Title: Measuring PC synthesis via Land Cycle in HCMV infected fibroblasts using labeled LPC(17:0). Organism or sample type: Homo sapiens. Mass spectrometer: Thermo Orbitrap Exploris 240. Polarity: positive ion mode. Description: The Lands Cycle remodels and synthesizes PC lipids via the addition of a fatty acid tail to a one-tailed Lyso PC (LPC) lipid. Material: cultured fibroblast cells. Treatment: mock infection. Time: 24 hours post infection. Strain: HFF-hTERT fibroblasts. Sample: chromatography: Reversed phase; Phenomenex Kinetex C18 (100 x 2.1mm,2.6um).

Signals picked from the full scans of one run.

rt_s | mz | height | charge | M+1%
500 | 762.6238 | 1.6e5 | - | -
500 | 823.1303 | 1.5e5 | - | -
500 | 341.2686 | 1.4e5 | - | -
500 | 670.5614 | 1.3e5 | - | -
500 | 704.4679 | 1.3e5 | - | -
500 | 846.6360 | 9.1e4 | - | -
500 | 815.5619 | 8.5e4 | - | -
501 | 576.5711 | 6.5e5 | 1 | 43
501 | 920.6422 | 5.0e5 | 1 | 38
501 | 839.6788 | 5.0e5 | 1 | 37
501 | 890.6620 | 3.9e5 | 1 | 55
501 | 612.5922 | 3.8e5 | 1 | 43
501 | 1001.7677 | 3.5e5 | - | -
501 | 1000.7645 | 3.5e5 | - | -
501 | 724.6444 | 3.0e5 | - | -
501 | 370.3032 | 2.9e5 | - | -
501 | 594.5818 | 2.8e5 | - | -
501 | 693.5634 | 2.7e5 | - | -
501 | 872.6362 | 2.3e5 | 1 | 62
501 | 864.5864 | 1.9e5 | - | -
501 | 536.4002 | 1.3e5 | - | -
501 | 786.6358 | 1.1e5 | - | -
502 | 851.6387 | 4.3e5 | - | -
502 | 836.1661 | 4.2e5 | 1 | 27
502 | 893.6235 | 4.0e5 | 1 | 57
502 | 1244.0242 | 3.6e5 | 1 | 100
502 | 961.6110 | 1.4e5 | - | -
502 | 823.1588 | 1.1e5 | - | -
502 | 933.6327 | 1.1e5 | - | -
503 | 663.4956 | 4.8e5 | 1 | 36
503 | 829.6503 | 4.3e5 | - | -
503 | 812.6967 | 3.7e5 | - | -
503 | 806.6044 | 3.4e5 | 1 | 46
503 | 203.0811 | 3.2e5 | - | -
503 | 897.6357 | 2.8e5 | 1 | 65
503 | 669.5771 | 1.5e5 | - | -
503 | 702.5425 | 1.4e5 | - | -
503 | 837.5449 | 1.4e5 | - | -
503 | 1033.6102 | 1.1e5 | - | -
504 | 820.6632 | 5.8e5 | 1 | 60
